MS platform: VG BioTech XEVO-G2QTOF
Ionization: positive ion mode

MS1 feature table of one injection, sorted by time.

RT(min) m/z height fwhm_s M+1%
3.59 421.149 2.0e2 2 -
3.59 139.989 1.4e2 4 -
3.59 149.932 1.2e2 3 -
3.59 355.098 3.9e2 11 -
3.59 781.231 1.5e2 3 -
3.59 205.124 1.3e2 10 -
3.59 111.986 1.2e2 2 -
3.59 137.057 1.2e2 5 -
3.60 205.087 3.6e2 2 -
3.60 345.136 3.0e2 4 -
3.60 571.193 2.1e2 4 -
3.60 102.013 1.8e2 3 -
3.60 127.077 1.7e2 6 -
3.60 225.113 1.5e2 3 -
3.60 89.505 1.4e2 3 -
3.60 265.117 1.3e2 3 -
3.61 158.002 4.2e2 15 -
3.61 145.051 1.4e2 4 -
3.61 99.081 1.2e2 4 -
3.61 265.105 2.7e2 3 -
3.61 319.123 1.7e2 5 -
3.62 169.978 3.3e2 15 -
3.62 113.963 2.0e2 3 -
3.62 202.953 1.7e2 3 -
3.62 209.115 1.5e2 10 -
3.62 401.167 4.3e2 3 -
3.62 171.991 2.7e2 11 -
3.62 522.199 2.4e2 3 -
3.62 504.188 1.9e2 4 -
3.62 165.092 1.2e2 4 -
3.62 666.237 1.2e2 3 -
3.63 251.142 2.5e2 4 -
3.63 240.161 1.7e2 2 -
3.63 449.102 1.4e2 2 -
3.63 148.059 1.2e2 10 -
3.63 707.180 1.2e2 4 -
3.64 183.102 2.1e2 3 -
3.64 130.008 2.5e2 4 -
3.64 409.124 2.0e2 4 -
3.65 169.125 2.2e2 3 -
3.65 164.038 1.5e2 3 -
3.66 834.283 1.9e2 2 -
3.66 251.135 1.7e2 11 -
3.66 236.179 1.6e2 3 -
3.66 455.124 1.6e2 1 -
3.66 495.094 1.3e2 5 -
3.66 449.109 2.5e2 4 -
3.67 493.583 3.1e2 5 -
3.67 666.214 1.8e2 6 -
3.67 373.078 1.3e2 3 -
3.67 534.194 1.2e2 2 -
3.67 355.101 3.4e2 5 -
3.67 391.086 2.9e2 2 -
3.67 465.106 2.5e2 9 -
3.67 96.961 1.2e2 5 -
3.68 666.226 3.4e2 5 -
3.68 625.162 3.0e2 4 -
3.68 465.094 2.1e2 8 -
3.68 308.093 2.0e2 4 -
3.68 478.218 1.8e2 3 -
3.68 202.948 1.6e2 5 -
3.68 110.097 1.5e2 4 -
3.71 935.240 4.1e2 7 -
3.71 199.988 2.3e2 9 -
3.71 181.120 1.6e2 5 -
3.71 777.265 1.4e2 7 -
3.72 515.120 2.2e2 4 -
3.72 211.135 1.4e2 5 -
3.72 563.184 1.4e2 4 -
3.72 265.152 1.3e2 11 -
3.72 220.155 1.2e2 4 -
3.73 549.175 2.0e2 4 -
3.73 537.205 1.9e2 3 -
3.73 225.110 1.3e2 5 -
3.74 209.153 1.4e2 5 -
3.74 186.955 3.4e2 16 -
3.74 373.071 2.5e2 4 -
3.74 202.950 2.4e2 10 -
3.74 526.609 2.1e2 6 -
3.74 149.931 1.5e2 5 -
3.75 391.080 4.1e2 4 -
3.75 154.990 2.2e2 9 -
3.75 393.081 2.0e2 7 -
3.75 225.151 1.9e2 5 -
3.75 235.176 1.9e2 4 -
3.75 171.023 1.6e2 7 -
3.76 934.278 4.3e2 7 -
3.76 199.133 1.6e2 5 -
3.76 401.159 1.5e2 7 -
3.76 422.102 1.5e2 5 -
3.76 527.616 1.4e2 5 -
3.76 144.083 1.4e2 6 -
3.77 308.093 1.5e2 7 -
3.78 182.985 2.5e2 10 -
3.79 365.128 2.4e2 6 -
3.79 935.277 1.8e2 5 -
3.80 412.213 3.6e2 3 -
3.80 123.080 1.2e2 7 -
3.81 179.106 1.3e2 8 -
3.82 164.068 1.9e2 4 -
3.85 283.061 3.7e2 4 -
3.85 359.162 2.0e2 6 -
3.85 171.995 1.7e2 5 -
3.85 147.930 1.7e2 5 -
3.85 141.092 1.2e2 6 -
3.85 917.275 2.8e2 4 -
3.85 645.185 2.0e2 3 -
3.85 275.153 1.4e2 3 -
3.85 188.962 1.2e2 6 -
3.86 208.141 1.5e2 4 -
3.87 446.176 4.2e2 3 -
3.87 387.200 3.1e2 8 -
3.87 355.100 2.0e2 3 -
3.87 573.266 1.6e2 4 -
3.87 473.228 1.6e2 4 -
3.88 209.158 2.2e2 7 -
3.88 189.131 2.2e2 10 -
3.88 652.227 1.8e2 4 -
3.88 135.116 1.7e2 9 -
3.88 197.120 1.4e2 8 -
3.89 130.048 2.3e2 8 -
3.89 189.128 2.2e2 13 -
3.89 369.193 1.6e2 3 -
3.90 574.282 2.2e2 4 -
3.90 425.148 1.9e2 5 -
3.91 777.256 3.5e2 3 -
3.91 563.158 1.8e2 7 -
3.91 96.962 1.2e2 3 -
3.91 511.197 1.2e2 8 -
3.92 301.036 3.1e2 4 -
3.92 449.114 3.1e2 7 -
3.92 460.176 1.5e2 3 -
3.93 123.082 2.5e2 6 -
3.93 113.964 1.8e2 9 -
3.93 477.194 1.6e2 4 -
3.93 594.271 1.5e2 9 -
3.95 171.990 1.9e2 13 -
3.95 154.990 1.7e2 10 -
3.95 163.110 1.4e2 18 -
3.96 128.950 4.3e2 15 -
3.96 533.260 4.2e2 5 -
3.96 133.100 3.7e2 5 -
3.96 184.986 1.3e2 4 -
3.99 169.977 4.0e2 9 -
3.99 130.007 2.0e2 11 -
3.99 183.099 1.8e2 7 -
3.99 147.117 1.5e2 4 -
3.99 135.082 1.3e2 4 -
3.99 210.152 1.2e2 11 -
3.99 834.272 3.1e2 4 -
3.99 253.142 2.1e2 3 -
3.99 154.994 2.1e2 9 -
3.99 308.089 1.7e2 7 -
3.99 974.241 1.2e2 5 -
3.99 169.088 1.2e2 4 -
4.00 544.144 2.7e2 2 -
4.00 155.106 1.9e2 10 -
4.00 932.253 1.5e2 1 -
4.00 582.154 3.5e2 4 -
4.00 506.198 2.8e2 3 -
4.01 506.205 3.8e2 4 -
4.01 181.120 1.6e2 20 -
4.01 206.091 1.3e2 2 -
4.01 163.076 1.2e2 3 -
4.01 252.085 2.2e2 2 -
4.01 202.948 1.8e2 3 -
4.01 235.130 1.6e2 5 -
4.01 632.239 1.4e2 5 -
4.01 627.167 1.2e2 3 -
4.02 544.165 4.2e2 4 -
4.02 836.281 3.7e2 4 -
4.02 857.329 1.6e2 2 -
4.02 181.124 1.3e2 8 -
4.02 186.955 3.1e2 4 -
4.02 373.140 2.2e2 2 -
4.02 836.307 2.1e2 3 -
4.03 251.162 1.7e2 3 -
4.03 373.125 1.6e2 2 -
4.03 153.129 1.4e2 2 -
4.03 917.257 1.8e2 2 -
4.03 652.240 1.7e2 4 -
4.03 151.111 1.4e2 4 -
4.03 447.188 1.4e2 2 -
4.03 184.982 1.3e2 1 -
4.04 611.153 2.8e2 2 -
4.04 227.127 1.3e2 3 -
4.04 179.107 1.2e2 2 -
4.04 777.263 4.4e2 4 57
4.04 777.241 4.2e2 3 -
4.04 284.129 3.0e2 2 -
4.04 446.185 1.8e2 4 -
4.04 171.995 1.6e2 2 -
4.04 227.162 1.5e2 2 -
4.05 186.958 3.6e2 3 -
4.05 449.113 2.9e2 1 -
4.05 112.017 2.2e2 9 -
4.05 818.279 1.5e2 2 -
4.05 183.099 1.3e2 4 -
4.05 171.991 1.4e2 4 -
4.05 839.319 1.2e2 3 -
4.06 158.005 3.4e2 4 -
4.06 141.958 1.9e2 2 -
4.06 221.152 1.8e2 9 -
4.06 197.118 1.6e2 9 -
4.06 125.096 1.6e2 4 -
4.06 778.244 1.6e2 4 -
4.07 145.051 1.2e2 6 -
4.07 181.127 1.2e2 1 -
4.07 272.542 2.2e2 7 -
4.07 733.727 1.7e2 7 -
4.08 761.270 2.6e2 4 -
4.08 484.079 2.6e2 2 -
4.08 189.124 1.4e2 4 -
4.09 476.189 4.1e2 6 -
4.10 606.272 1.8e2 4 -
4.10 211.164 1.4e2 5 -
4.10 188.956 1.2e2 5 -
4.14 133.102 3.1e2 5 -
4.14 137.094 1.5e2 4 -
4.15 141.956 1.5e2 6 -
4.15 147.077 1.4e2 9 -
4.16 110.024 1.7e2 6 -
4.16 644.171 1.5e2 7 -
4.17 265.151 2.2e2 7 -
4.17 274.145 2.2e2 3 -
4.18 314.139 2.7e2 6 -
4.18 112.020 1.8e2 4 -
4.18 163.038 3.6e2 5 -
4.18 202.952 2.4e2 7 -
4.18 175.149 2.3e2 3 -
4.18 199.992 1.7e2 11 -
4.18 411.143 1.3e2 9 -
4.19 821.298 3.8e2 5 51
4.20 315.140 4.1e2 4 -
4.20 821.281 2.6e2 5 -
4.20 209.154 2.6e2 3 -
4.20 171.993 2.4e2 4 -
4.20 671.148 1.6e2 4 -
4.20 102.012 1.6e2 2 -
4.20 666.227 1.3e2 2 -
4.21 448.102 2.0e2 1 -
4.21 221.159 1.2e2 4 -
4.21 315.129 2.9e2 3 -
4.21 175.143 1.7e2 4 -
4.21 835.311 1.7e2 3 -
4.21 614.204 1.5e2 3 -
4.22 549.179 2.4e2 6 -
4.22 190.960 1.3e2 5 -
4.23 171.149 1.4e2 9 -
4.24 552.092 3.4e2 6 -
4.24 205.124 2.1e2 4 -
4.24 141.095 1.5e2 7 -
4.24 325.074 1.4e2 5 -
4.25 302.040 1.7e2 5 -
4.25 636.249 1.5e2 4 -
4.25 113.965 1.3e2 7 -
4.25 195.138 1.2e2 5 -
4.25 705.237 4.0e2 4 -
4.28 109.104 1.8e2 10 -
4.28 916.238 1.3e2 7 -
4.29 197.118 3.6e2 5 -
4.29 530.202 3.0e2 4 -
4.29 630.190 1.9e2 6 -
4.29 109.101 1.7e2 5 -
4.29 484.209 1.7e2 5 -
4.29 547.207 1.3e2 7 -
4.29 837.309 1.2e2 5 -
4.31 547.224 3.2e2 3 -
4.31 255.160 2.4e2 6 -
4.31 387.199 2.2e2 5 -
4.31 223.133 1.7e2 9 -
4.31 493.179 1.5e2 5 -
4.31 147.042 1.4e2 5 -
4.31 538.198 1.4e2 2 -
4.32 236.141 3.3e2 10 -
4.32 233.118 2.0e2 12 -
4.32 530.220 1.9e2 5 -
4.33 502.209 2.0e2 5 -
4.33 638.174 2.0e2 4 -
4.33 195.139 1.5e2 11 -
4.33 121.101 1.3e2 15 -
4.33 139.110 1.3e2 6 -
4.34 303.044 2.5e2 7 -
4.34 578.415 2.3e2 4 -
4.34 465.111 1.9e2 7 -
4.35 405.128 3.7e2 8 -
4.35 651.233 1.9e2 3 -
4.35 135.080 1.8e2 3 -
4.35 253.141 1.8e2 11 -
4.35 650.240 1.7e2 4 -
4.35 205.083 1.6e2 10 -
4.35 155.106 1.5e2 6 -
4.35 579.398 1.2e2 6 -
4.35 183.102 1.2e2 3 -
4.36 141.091 3.1e2 14 -
4.36 650.218 2.9e2 4 -
4.36 173.129 1.9e2 5 -
4.36 225.152 1.7e2 4 -
4.37 149.132 3.1e2 5 -
4.37 173.134 2.4e2 7 -
4.37 135.114 1.2e2 6 -
4.38 563.194 2.6e2 8 -
4.38 563.212 2.1e2 6 -
4.38 184.988 1.5e2 4 -
4.38 221.156 1.3e2 6 -
4.41 178.087 2.4e2 4 -
4.41 154.990 2.3e2 8 -
4.41 251.138 2.1e2 8 -
4.41 153.128 1.6e2 7 -
4.42 448.209 2.3e2 2 -
4.42 469.146 2.2e2 5 -
4.42 130.049 1.9e2 6 -
4.42 147.927 1.3e2 8 -
4.44 163.148 1.6e2 6 -
4.44 156.968 1.5e2 6 -
4.44 147.113 1.3e2 3 -
4.44 109.099 1.3e2 6 -
4.45 355.096 1.3e2 7 -
4.46 930.912 2.6e2 2 -
4.46 527.191 1.5e2 4 -
4.47 744.942 3.2e2 4 -
4.47 583.211 2.3e2 5 -
4.47 225.148 1.8e2 4 -
4.47 219.117 3.2e2 3 -
4.47 186.956 2.9e2 27 -
4.47 149.045 2.7e2 4 -
4.47 744.535 2.3e2 4 -
4.47 139.988 1.6e2 10 -
4.47 215.106 1.2e2 4 -
4.49 606.264 3.6e2 3 -
4.49 565.214 3.5e2 6 -
4.49 837.314 1.9e2 6 -
4.49 233.120 1.3e2 7 -
4.49 294.634 3.3e2 3 -
4.49 822.314 1.8e2 3 -
4.49 586.251 1.7e2 3 -
4.49 220.126 1.5e2 3 -
4.49 113.965 1.5e2 9 -
4.49 745.150 1.4e2 7 -
4.49 678.256 1.4e2 7 -
4.50 836.252 1.6e2 8 -
4.51 627.168 2.0e2 6 -
4.51 211.119 1.2e2 5 -
4.53 149.131 4.4e2 6 -
4.53 637.244 2.8e2 4 -
4.53 121.100 1.7e2 5 -
4.53 130.052 1.5e2 8 -
4.56 181.120 2.6e2 8 -
4.56 637.271 1.9e2 6 -
4.58 416.261 1.9e2 8 -
4.58 207.140 1.9e2 6 -
4.59 465.140 3.2e2 2 -
4.59 171.993 2.4e2 7 -
4.59 287.051 1.6e2 3 -
4.59 195.136 1.4e2 8 -
4.59 229.143 1.3e2 7 -
4.59 112.017 3.0e2 11 -
4.59 301.074 2.4e2 3 -
4.59 678.238 2.2e2 6 -
4.59 211.134 2.1e2 5 -
4.60 579.195 2.0e2 2 -
4.60 184.983 1.7e2 9 -
4.61 727.194 1.2e2 2 -
4.61 211.127 1.8e2 2 -
4.61 434.120 1.3e2 2 -
4.62 465.113 2.4e2 2 -
4.62 149.932 1.3e2 16 -
4.62 169.977 3.8e2 13 -
4.62 130.007 1.9e2 7 -
4.62 197.117 1.2e2 8 -
4.62 509.174 1.2e2 6 -
4.63 184.987 2.2e2 8 -
4.63 853.322 1.3e2 5 -
4.63 129.016 1.5e2 2 -
4.63 199.986 1.4e2 2 -
4.63 139.114 1.2e2 1 -
4.63 110.020 4.3e2 5 -
4.63 355.110 2.2e2 6 -
4.63 133.100 2.2e2 2 -
4.63 251.127 1.5e2 3 -
4.63 235.133 1.4e2 4 -
4.63 202.949 1.4e2 2 -
4.64 625.148 2.1e2 2 60
4.64 359.154 1.8e2 1 -
4.64 148.060 1.8e2 2 -
4.64 130.011 1.6e2 2 -
4.64 588.266 1.7e2 1 -
4.64 130.048 1.5e2 7 -
4.64 139.987 1.4e2 5 -
4.64 186.958 3.7e2 6 -
4.64 182.986 2.0e2 6 -
4.64 147.932 1.6e2 16 -
4.64 249.146 1.3e2 2 -
4.65 835.282 2.2e2 1 -
4.65 149.928 1.8e2 6 -
4.65 733.318 1.4e2 2 -
4.65 605.262 1.3e2 2 -
4.65 237.148 1.3e2 5 -
4.65 423.106 3.3e2 3 -
4.65 199.991 2.2e2 7 -
